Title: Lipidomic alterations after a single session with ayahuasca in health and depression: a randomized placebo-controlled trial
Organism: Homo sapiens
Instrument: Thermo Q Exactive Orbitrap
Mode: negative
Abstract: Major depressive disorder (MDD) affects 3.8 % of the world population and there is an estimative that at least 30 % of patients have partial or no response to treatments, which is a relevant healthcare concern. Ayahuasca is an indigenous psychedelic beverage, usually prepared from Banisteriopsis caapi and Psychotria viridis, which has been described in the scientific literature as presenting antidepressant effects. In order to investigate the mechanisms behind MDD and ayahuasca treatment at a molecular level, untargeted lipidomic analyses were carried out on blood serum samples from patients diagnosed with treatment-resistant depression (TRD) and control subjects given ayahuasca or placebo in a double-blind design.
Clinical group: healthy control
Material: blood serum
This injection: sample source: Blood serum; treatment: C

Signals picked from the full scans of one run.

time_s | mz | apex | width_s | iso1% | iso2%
380 | 415.2336 | 6.5e4 | 19 | - | -
380 | 190.8946 | 1.2e5 | 52 | - | -
380 | 146.9598 | 1.0e5 | 12 | - | -
381 | 469.8853 | 1.1e5 | 55 | - | -
382 | 140.9725 | 1.3e5 | 37 | - | -
382 | 187.1340 | 9.4e4 | 43 | - | -
382 | 184.0979 | 7.5e4 | 7 | - | -
383 | 217.0854 | 9.5e4 | 7 | - | -
383 | 142.0121 | 9.4e4 | 89 | - | -
383 | 155.1077 | 9.0e4 | 144 | - | -
383 | 391.3056 | 7.6e4 | 11 | - | -
383 | 215.1652 | 7.1e4 | 44 | - | -
383 | 149.0094 | 6.3e4 | 18 | - | -
383 | 431.2282 | 6.1e4 | 4 | - | -
383 | 230.0280 | 5.9e4 | 4 | - | -
383 | 490.8730 | 8.6e4 | 59 | - | -
383 | 113.0245 | 6.8e4 | 24 | - | -
384 | 465.3349 | 9.1e4 | 4 | - | -
384 | 372.8656 | 7.3e4 | 17 | - | -
384 | 259.1553 | 7.1e4 | 33 | - | -
385 | 457.9983 | 8.9e4 | 29 | - | -
385 | 361.0119 | 8.9e4 | 11 | - | -
385 | 389.1821 | 7.4e4 | 30 | - | -
385 | 298.2468 | 6.4e4 | 7 | - | -
385 | 522.2385 | 6.3e4 | 4 | - | -
385 | 327.2540 | 5.9e4 | 6 | - | -
386 | 211.9313 | 7.5e4 | 14 | - | -
386 | 301.0776 | 7.0e4 | 21 | - | -
386 | 153.0556 | 6.1e4 | 5 | - | -
386 | 286.9508 | 5.9e4 | 9 | - | -
386 | 134.8651 | 1.6e5 | 14 | - | -
386 | 271.1189 | 9.1e4 | 95 | - | -
386 | 369.3011 | 8.1e4 | 45 | - | -
386 | 201.1498 | 6.5e4 | 4 | - | -
387 | 408.8697 | 9.3e4 | 78 | - | -
387 | 316.9248 | 7.3e4 | 13 | - | -
387 | 169.1233 | 7.2e4 | 10 | - | -
388 | 175.0975 | 9.3e4 | 25 | - | -
388 | 318.0367 | 6.8e4 | 33 | - | -
388 | 227.0924 | 6.1e4 | 17 | - | -
389 | 146.9595 | 8.8e4 | 7 | - | -
389 | 261.1342 | 6.2e4 | 10 | - | -
389 | 139.0765 | 5.9e4 | 11 | - | -
390 | 465.2799 | 9.4e4 | 7 | - | -
390 | 255.1238 | 7.8e4 | 88 | - | -
390 | 259.1188 | 7.1e4 | 62 | - | -
390 | 287.0446 | 6.4e4 | 14 | - | -
391 | 141.0113 | 2.2e5 | 10 | - | -
391 | 231.0872 | 7.5e4 | 12 | - | -
391 | 376.8914 | 6.2e4 | 13 | - | -
391 | 333.1556 | 7.1e4 | 16 | - | -
391 | 492.2465 | 6.6e4 | 20 | - | -
391 | 387.2025 | 6.5e4 | 13 | - | -
392 | 136.8630 | 9.2e4 | 59 | - | -
392 | 111.0200 | 7.7e4 | 46 | - | -
392 | 188.0103 | 5.9e4 | 6 | - | -
392 | 461.2395 | 5.9e4 | 5 | - | -
393 | 125.9000 | 9.6e4 | 31 | - | -
393 | 614.9844 | 7.2e4 | 36 | - | -
393 | 475.2545 | 6.7e4 | 13 | - | -
393 | 319.0338 | 6.7e4 | 6 | - | -
394 | 838.5598 | 6.9e4 | 18 | - | -
394 | 141.0263 | 5.9e4 | 20 | - | -
394 | 194.9281 | 1.0e5 | 79 | - | -
394 | 391.3161 | 6.6e4 | 16 | - | -
394 | 431.2286 | 6.2e4 | 18 | - | -
394 | 197.1181 | 6.0e4 | 7 | - | -
394 | 479.3229 | 5.9e4 | 7 | - | -
394 | 157.9941 | 5.8e4 | 5 | - | -
395 | 412.8737 | 6.6e4 | 12 | - | -
395 | 194.9400 | 6.5e4 | 13 | - | -
395 | 183.0046 | 6.2e4 | 17 | - | -
396 | 141.0115 | 2.5e5 | 11 | - | -
396 | 216.9186 | 1.4e5 | 41 | - | -
396 | 430.8356 | 9.7e4 | 24 | - | -
396 | 213.1134 | 6.5e4 | 29 | - | -
396 | 271.1915 | 6.0e4 | 6 | - | -
397 | 146.9598 | 1.1e5 | 7 | - | -
397 | 217.0855 | 8.3e4 | 7 | - | -
397 | 541.3227 | 7.7e4 | 10 | - | -
397 | 229.0446 | 6.8e4 | 40 | - | -
397 | 343.1761 | 6.2e4 | 11 | - | -
397 | 294.1794 | 5.9e4 | 7 | - | -
397 | 189.0074 | 6.8e4 | 35 | - | -
397 | 256.9579 | 6.8e4 | 13 | - | -
397 | 230.0281 | 6.3e4 | 16 | - | -
397 | 169.0169 | 6.0e4 | 13 | - | -
398 | 580.3621 | 1.2e5 | 13 | - | -
398 | 424.8564 | 7.0e4 | 10 | - | -
398 | 389.1818 | 6.1e4 | 8 | - | -
399 | 161.0455 | 7.8e4 | 98 | - | -
399 | 283.1916 | 7.7e4 | 24 | - | -
399 | 415.2336 | 7.6e4 | 13 | - | -
400 | 141.0112 | 2.7e5 | 16 | - | -
400 | 146.9596 | 1.1e5 | 5 | - | -
400 | 165.0408 | 6.9e4 | 67 | - | -
400 | 223.0277 | 5.8e4 | 29 | - | -
400 | 311.2956 | 1.0e5 | 11 | - | -
400 | 225.1495 | 6.7e4 | 36 | - | -
400 | 201.0306 | 6.5e4 | 6 | - | -
400 | 331.1763 | 6.2e4 | 13 | - | -
400 | 359.2077 | 5.9e4 | 10 | - | -
401 | 229.1078 | 7.1e4 | 28 | - | -
401 | 227.0926 | 6.9e4 | 12 | - | -
402 | 249.1496 | 5.8e4 | 8 | - | -
403 | 361.0118 | 7.6e4 | 13 | - | -
403 | 122.0248 | 6.6e4 | 24 | - | -
403 | 172.1061 | 6.5e4 | 49 | - | -
403 | 231.0872 | 6.6e4 | 4 | - | -
403 | 123.0564 | 6.3e4 | 9 | - | -
404 | 146.9598 | 1.1e5 | 9 | - | -
404 | 846.6142 | 7.7e4 | 20 | - | -
404 | 378.9849 | 7.4e4 | 24 | - | -
404 | 372.8657 | 6.7e4 | 8 | - | -
404 | 591.2799 | 6.7e4 | 8 | - | -
404 | 356.9770 | 6.6e4 | 16 | - | -
404 | 469.3115 | 6.4e4 | 9 | - | -
404 | 147.9702 | 6.1e4 | 7 | - | -
405 | 216.9889 | 1.2e5 | 21 | - | -
405 | 336.8939 | 7.9e4 | 71 | - | -
405 | 351.2208 | 7.5e4 | 27 | - | -
405 | 183.0330 | 6.3e4 | 13 | - | -
405 | 508.3571 | 6.1e4 | 9 | - | -
406 | 140.9736 | 1.1e5 | 8 | - | -
406 | 113.0609 | 7.7e4 | 18 | - | -
406 | 301.0776 | 7.1e4 | 15 | - | -
406 | 319.0339 | 6.7e4 | 9 | - | -
406 | 412.8741 | 6.1e4 | 8 | - | -
406 | 280.2363 | 7.3e4 | 21 | - | -
406 | 479.3231 | 6.2e4 | 5 | - | -
406 | 286.9508 | 5.8e4 | 9 | - | -
407 | 217.0140 | 2.8e5 | 63 | - | -
407 | 141.0613 | 1.3e5 | 41 | - | -
407 | 217.0878 | 1.3e5 | 27 | - | -
407 | 140.9863 | 1.0e5 | 65 | - | -
407 | 188.9717 | 8.8e4 | 7 | - | -
407 | 541.3230 | 8.7e4 | 9 | - | -
407 | 257.1761 | 6.7e4 | 8 | - | -
407 | 512.8381 | 6.6e4 | 10 | - | -
407 | 139.0070 | 6.1e4 | 10 | - | -
408 | 465.3348 | 1.0e5 | 12 | - | -
408 | 222.9765 | 7.2e4 | 21 | - | -
408 | 347.1712 | 6.7e4 | 16 | - | -
409 | 457.9982 | 8.0e4 | 31 | - | -
409 | 572.8049 | 7.7e4 | 10 | - | -
409 | 127.0765 | 7.3e4 | 61 | - | -
409 | 153.0921 | 6.4e4 | 13 | - | -
410 | 251.1482 | 7.7e4 | 98 | - | -
411 | 283.1916 | 7.7e4 | 23 | - | -
411 | 550.8396 | 7.1e4 | 6 | - | -
411 | 375.2936 | 7.0e4 | 24 | - | -
411 | 139.0765 | 6.0e4 | 16 | - | -
411 | 423.3844 | 9.9e4 | 45 | - | -
411 | 345.1554 | 8.2e4 | 27 | - | -
411 | 361.1869 | 6.2e4 | 27 | - | -
411 | 226.1451 | 6.0e4 | 19 | - | -
412 | 127.9965 | 7.3e4 | 17 | - | -
412 | 142.9097 | 7.0e4 | 27 | - | -
413 | 465.2799 | 1.2e5 | 7 | - | -
414 | 141.0627 | 9.9e4 | 14 | - | -
414 | 217.0903 | 9.1e4 | 7 | - | -
414 | 259.1552 | 6.5e4 | 5 | - | -
415 | 123.0564 | 6.5e4 | 6 | - | -
416 | 343.1762 | 6.3e4 | 9 | - | -
416 | 169.0170 | 6.1e4 | 16 | - | -
417 | 141.0112 | 2.4e5 | 14 | - | -
417 | 146.9598 | 1.1e5 | 18 | - | -
417 | 407.2651 | 7.6e4 | 10 | - | -
417 | 301.1293 | 6.9e4 | 4 | - | -
417 | 131.0614 | 6.3e4 | 30 | - | -
417 | 300.2626 | 6.1e4 | 7 | - | -
418 | 243.1601 | 9.3e4 | 126 | - | -
418 | 219.9991 | 7.2e4 | 25 | - | -
419 | 171.0663 | 8.9e4 | 88 | - | -
419 | 387.2028 | 7.9e4 | 46 | - | -
419 | 227.0924 | 7.1e4 | 14 | - | -
419 | 361.0121 | 6.9e4 | 22 | - | -
419 | 347.8783 | 6.6e4 | 14 | - | -
420 | 255.9606 | 8.5e4 | 47 | - | -
420 | 619.3002 | 7.3e4 | 14 | - | -
420 | 183.0330 | 6.5e4 | 9 | - | -
420 | 157.9941 | 6.4e4 | 44 | - | -
420 | 206.9803 | 6.1e4 | 10 | - | -
420 | 169.1235 | 6.0e4 | 18 | - | -
420 | 223.7983 | 6.0e4 | 33 | - | -
420 | 480.3090 | 8.6e4 | 12 | - | -
420 | 391.3159 | 7.0e4 | 27 | - | -
420 | 356.9768 | 7.0e4 | 7 | - | -
421 | 389.1818 | 8.5e4 | 49 | - | -
421 | 331.1764 | 8.2e4 | 22 | - | -
421 | 418.9131 | 8.0e4 | 46 | - | -
421 | 231.0873 | 6.6e4 | 14 | - | -
422 | 141.0124 | 1.6e5 | 9 | - | -
422 | 216.9888 | 1.2e5 | 4 | - | -
422 | 125.9001 | 8.5e4 | 13 | - | -
423 | 636.3494 | 2.5e5 | 11 | - | -
423 | 125.0431 | 9.5e4 | 209 | - | -
423 | 591.2797 | 6.2e4 | 21 | - | -
423 | 216.9187 | 1.2e5 | 28 | - | -
423 | 253.1443 | 7.6e4 | 14 | - | -
423 | 424.8565 | 7.4e4 | 4 | - | -
423 | 169.0171 | 7.4e4 | 11 | - | -
423 | 572.8050 | 6.2e4 | 31 | - | -
423 | 469.3114 | 6.2e4 | 25 | - | -
424 | 141.0112 | 2.3e5 | 28 | - | -
424 | 540.3296 | 1.6e5 | 9 | - | -
424 | 530.3020 | 1.0e5 | 10 | - | -
424 | 129.0194 | 7.2e4 | 49 | - | -
424 | 712.3356 | 6.6e4 | 10 | - | -
424 | 415.1976 | 6.1e4 | 20 | - | -
425 | 637.3525 | 1.2e5 | 10 | - | -
425 | 415.2337 | 7.8e4 | 6 | - | -
425 | 230.0281 | 6.7e4 | 7 | - | -
425 | 359.2076 | 6.5e4 | 7 | - | -
425 | 195.0856 | 6.0e4 | 5 | - | -
425 | 569.2226 | 5.9e4 | 6 | - | -
426 | 217.0183 | 1.1e5 | 7 | - | -
426 | 403.3070 | 8.2e4 | 9 | - | -
426 | 218.9633 | 7.1e4 | 23 | - | -
426 | 435.8607 | 7.3e4 | 7 | - | -
426 | 225.1495 | 5.9e4 | 10 | - | -
427 | 393.2780 | 1.5e5 | 7 | - | -
427 | 123.0564 | 6.9e4 | 23 | - | -
427 | 301.0778 | 6.3e4 | 20 | - | -
428 | 403.1976 | 7.1e4 | 7 | - | -
428 | 229.0447 | 7.0e4 | 37 | - | -
428 | 201.1498 | 5.9e4 | 8 | - | -
428 | 213.1135 | 8.2e4 | 23 | - | -
428 | 145.0870 | 7.9e4 | 81 | - | -
428 | 280.2362 | 6.7e4 | 7 | - | -
428 | 287.0445 | 6.1e4 | 11 | - | -
429 | 445.2436 | 7.3e4 | 7 | - | -
429 | 226.1451 | 5.9e4 | 13 | - | -
430 | 356.9773 | 6.5e4 | 4 | - | -
430 | 294.1792 | 6.3e4 | 10 | - | -
431 | 369.3011 | 7.7e4 | 21 | - | -
431 | 165.0557 | 6.6e4 | 13 | - | -
431 | 428.9151 | 6.2e4 | 4 | - | -
431 | 274.9621 | 7.7e4 | 4 | - | -
431 | 424.8566 | 6.5e4 | 11 | - | -
431 | 215.1652 | 6.4e4 | 14 | - | -
431 | 257.1031 | 6.2e4 | 10 | - | -
432 | 465.3351 | 1.3e5 | 16 | - | -
432 | 173.0454 | 7.5e4 | 34 | - | -
432 | 619.3001 | 6.5e4 | 10 | - | -
433 | 217.0125 | 2.0e5 | 15 | - | -
433 | 433.9553 | 9.4e4 | 122 | - | -
433 | 662.3656 | 7.6e4 | 7 | - | -
433 | 371.1707 | 7.0e4 | 23 | - | -
433 | 569.2227 | 6.4e4 | 6 | - | -
433 | 372.8655 | 6.2e4 | 18 | - | -
433 | 208.0981 | 5.8e4 | 12 | - | -
434 | 146.9598 | 1.1e5 | 26 | - | -
434 | 142.9098 | 6.4e4 | 5 | - | -
435 | 522.2387 | 6.2e4 | 4 | - | -
435 | 256.9581 | 6.2e4 | 4 | - | -
436 | 225.1133 | 9.0e4 | 39 | - | -
437 | 217.0136 | 2.4e5 | 22 | - | -
437 | 361.1869 | 7.9e4 | 21 | - | -
437 | 408.8698 | 7.5e4 | 7 | - | -
437 | 229.1080 | 6.3e4 | 11 | - | -
437 | 195.0856 | 5.9e4 | 4 | - | -
437 | 316.9251 | 5.9e4 | 4 | - | -
439 | 216.9889 | 1.0e5 | 3 | - | -
439 | 257.2396 | 8.0e4 | 132 | - | -
440 | 217.0857 | 7.7e4 | 6 | - | -
440 | 129.0194 | 7.5e4 | 10 | - | -
440 | 406.9361 | 5.9e4 | 10 | - | -
440 | 216.9836 | 5.8e4 | 13 | - | -
440 | 465.2799 | 1.2e5 | 4 | - | -
440 | 251.1481 | 7.5e4 | 8 | - | -
440 | 336.8939 | 7.0e4 | 55 | - | -
440 | 364.9282 | 6.2e4 | 10 | - | -
442 | 229.1443 | 9.0e4 | 33 | - | -
442 | 259.1188 | 6.6e4 | 25 | - | -
443 | 140.9719 | 1.3e5 | 39 | - | -
443 | 165.0408 | 8.5e4 | 24 | - | -
443 | 356.9772 | 6.2e4 | 8 | - | -
443 | 465.0403 | 5.9e4 | 10 | - | -
443 | 259.1553 | 8.1e4 | 24 | - | -
444 | 141.0625 | 1.3e5 | 7 | - | -
444 | 490.8727 | 1.1e5 | 5 | - | -
444 | 301.1656 | 7.7e4 | 33 | - | -
444 | 361.0119 | 6.4e4 | 7 | - | -
444 | 543.2304 | 6.2e4 | 3 | - | -
445 | 237.9505 | 8.5e4 | 102 | - | -
445 | 469.3117 | 6.5e4 | 6 | - | -
446 | 231.0873 | 7.7e4 | 15 | - | -
446 | 116.0798 | 7.6e4 | 17 | - | -
446 | 117.0558 | 6.5e4 | 20 | - | -
446 | 291.0077 | 6.4e4 | 24 | - | -
446 | 257.2124 | 6.3e4 | 6 | - | -
446 | 311.2957 | 6.8e4 | 17 | - | -
446 | 197.0822 | 6.4e4 | 7 | - | -
447 | 420.2970 | 1.8e5 | 7 | - | -
447 | 276.9314 | 1.0e5 | 53 | - | -
447 | 153.0921 | 9.6e4 | 10 | - | -
447 | 169.0170 | 8.1e4 | 15 | - | -
447 | 327.2542 | 7.8e4 | 13 | - | -
447 | 459.2603 | 6.5e4 | 10 | - | -
447 | 361.1868 | 6.4e4 | 14 | - | -
447 | 256.9580 | 6.3e4 | 10 | - | -
448 | 417.5470 | 8.0e4 | 7 | - | -
448 | 334.9929 | 7.6e4 | 9 | - | -
448 | 215.1652 | 6.8e4 | 19 | - | -
448 | 520.2816 | 2.2e5 | 8 | - | -
448 | 141.0243 | 1.1e5 | 43 | - | -
448 | 271.2281 | 9.7e4 | 21 | - | -
448 | 508.3565 | 8.4e4 | 19 | - | -
448 | 285.1344 | 7.8e4 | 13 | - | -
448 | 113.0245 | 7.1e4 | 20 | - | -
448 | 249.1497 | 6.0e4 | 8 | - | -
448 | 599.2160 | 5.8e4 | 11 | - | -
449 | 141.0113 | 2.6e5 | 12 | - | -
449 | 355.0108 | 1.5e5 | 13 | - | -
449 | 593.2781 | 1.2e5 | 4 | - | -
449 | 513.3034 | 1.1e5 | 16 | - | -
449 | 155.1078 | 8.7e4 | 56 | - | -
449 | 111.0200 | 8.6e4 | 18 | - | -
449 | 233.9786 | 8.2e4 | 35 | - | -
449 | 531.2840 | 8.2e4 | 7 | - | -
449 | 201.0306 | 6.2e4 | 13 | - | -
449 | 280.2365 | 5.9e4 | 4 | - | -
449 | 396.8765 | 5.8e4 | 10 | - | -
449 | 407.1866 | 5.8e4 | 7 | - | -
450 | 591.2797 | 1.7e5 | 7 | - | -
450 | 128.0046 | 7.5e4 | 6 | - | -
450 | 403.2332 | 6.0e4 | 7 | - | -
451 | 365.8886 | 1.0e5 | 128 | - | -
451 | 125.9001 | 1.0e5 | 13 | - | -
451 | 257.1031 | 9.9e4 | 47 | - | -
451 | 136.8630 | 8.7e4 | 23 | - | -
451 | 510.3288 | 7.9e4 | 8 | - | -
451 | 539.3462 | 7.2e4 | 7 | - | -
451 | 403.1972 | 6.5e4 | 26 | - | -
451 | 219.9992 | 7.2e4 | 7 | - | -
451 | 209.0673 | 6.8e4 | 9 | - | -
451 | 161.0455 | 6.1e4 | 43 | - | -
452 | 217.0140 | 2.0e5 | 21 | - | -
452 | 216.9169 | 1.1e5 | 30 | - | -
452 | 255.1239 | 9.8e4 | 27 | - | -
452 | 434.9322 | 9.8e4 | 19 | - | -
452 | 532.9815 | 7.4e4 | 16 | - | -
452 | 195.0855 | 6.1e4 | 7 | - | -
454 | 217.0181 | 8.9e4 | 7 | - | -
454 | 127.9965 | 7.2e4 | 13 | - | -
454 | 163.0764 | 6.9e4 | 6 | - | -
454 | 221.9994 | 6.1e4 | 16 | - | -
454 | 171.0663 | 5.9e4 | 11 | - | -
454 | 227.0926 | 7.4e4 | 26 | - | -
455 | 230.0281 | 6.2e4 | 7 | - | -
455 | 476.9849 | 6.0e4 | 10 | - | -
456 | 176.9809 | 7.1e4 | 10 | - | -
456 | 116.0798 | 6.5e4 | 23 | - | -
456 | 325.3113 | 6.2e4 | 14 | - | -
456 | 494.8281 | 6.0e4 | 6 | - | -
457 | 194.9280 | 7.6e4 | 7 | - | -
457 | 237.9505 | 6.7e4 | 19 | - | -
457 | 371.1705 | 6.5e4 | 9 | - | -
457 | 183.0331 | 8.5e4 | 16 | - | -
457 | 412.9507 | 8.3e4 | 7 | - | -
457 | 173.0455 | 8.2e4 | 32 | - | -
457 | 157.9941 | 6.8e4 | 22 | - | -
457 | 347.8782 | 5.9e4 | 25 | - | -
458 | 442.9796 | 7.4e4 | 9 | - | -
458 | 298.1564 | 6.7e4 | 12 | - | -
458 | 347.1713 | 6.5e4 | 7 | - | -
458 | 405.2128 | 5.9e4 | 10 | - | -
459 | 339.3266 | 6.6e4 | 9 | - | -
459 | 172.1061 | 6.4e4 | 22 | - | -
460 | 255.9605 | 9.0e4 | 12 | - | -
460 | 253.1445 | 7.0e4 | 43 | - | -
460 | 378.0585 | 6.5e4 | 7 | - | -
460 | 359.2081 | 5.9e4 | 4 | - | -
460 | 259.1552 | 8.5e4 | 11 | - | -
460 | 410.1627 | 6.1e4 | 3 | - | -
461 | 217.0869 | 1.0e5 | 30 | - | -
461 | 113.0609 | 8.9e4 | 61 | - | -
461 | 465.5726 | 7.4e4 | 8 | - | -
461 | 391.3160 | 6.8e4 | 7 | - | -
461 | 257.2124 | 5.9e4 | 7 | - | -
462 | 146.9720 | 1.1e5 | 21 | - | -
462 | 431.2283 | 8.7e4 | 41 | - | -
462 | 141.0263 | 5.8e4 | 7 | - | -
463 | 131.0614 | 7.5e4 | 18 | - | -
463 | 194.9399 | 6.4e4 | 11 | - | -
463 | 394.9813 | 6.7e4 | 11 | - | -
464 | 356.9768 | 7.4e4 | 24 | - | -
464 | 142.9097 | 6.1e4 | 10 | - | -
465 | 317.1968 | 6.1e4 | 11 | - | -
465 | 319.0339 | 6.0e4 | 14 | - | -
466 | 233.9787 | 8.9e4 | 16 | - | -
466 | 165.0193 | 6.3e4 | 11 | - | -
466 | 290.9059 | 6.0e4 | 19 | - | -
466 | 298.1566 | 1.1e5 | 21 | - | -
466 | 393.9045 | 1.1e5 | 16 | - | -
466 | 433.9553 | 7.5e4 | 16 | - | -
466 | 215.1653 | 6.4e4 | 13 | - | -
467 | 469.8853 | 9.9e4 | 22 | - | -
467 | 227.1291 | 9.4e4 | 37 | - | -
